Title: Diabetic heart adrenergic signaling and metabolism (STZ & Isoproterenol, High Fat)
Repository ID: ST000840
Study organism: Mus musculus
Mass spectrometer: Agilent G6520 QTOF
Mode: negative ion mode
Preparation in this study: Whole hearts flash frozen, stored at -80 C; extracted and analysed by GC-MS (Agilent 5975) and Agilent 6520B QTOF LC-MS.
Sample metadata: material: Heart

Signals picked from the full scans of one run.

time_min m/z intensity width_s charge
13.63 209.936 6.6e2 10 -
13.65 162.840 1.3e3 79 -
13.65 501.264 1.0e3 81 -
13.65 581.363 9.2e2 17 -
13.65 711.940 7.7e2 78 -
13.67 488.287 7.7e2 8 -
13.67 347.085 6.3e2 9 -
13.68 248.974 9.4e2 45 -
13.68 336.899 8.2e2 25 -
13.68 513.298 6.4e2 7 -
13.68 211.076 6.1e2 7 -
13.68 472.242 5.9e2 11 -
13.70 339.037 6.7e2 7 -
13.72 116.959 9.6e2 5 -
13.73 434.296 9.9e2 25 -
13.73 475.306 6.5e2 8 -
13.75 116.930 1.0e3 11 -
13.77 196.903 1.3e3 11 -
13.77 188.940 1.1e3 70 -
13.77 416.267 7.4e2 10 -
13.78 199.806 1.0e3 49 -
13.78 501.270 8.1e2 8 -
13.78 432.266 6.8e2 14 -
13.78 475.300 6.5e2 9 -
13.80 132.869 1.0e3 26 -
13.80 390.253 9.0e2 57 -
13.80 1159.995 7.7e2 28 -
13.80 336.896 7.6e2 8 -
13.80 513.289 7.6e2 13 -
13.82 472.250 7.4e2 7 -
13.82 310.900 6.6e2 22 -
13.85 173.957 1.2e3 9 -
13.85 434.293 9.2e2 11 -
13.85 249.037 8.3e2 24 -
13.85 488.284 8.1e2 23 -
13.85 275.107 7.2e2 9 -
13.87 292.892 1.1e3 47 -
13.87 404.233 7.2e2 39 -
13.88 214.914 1.1e3 61 -
13.88 195.908 1.0e3 25 -
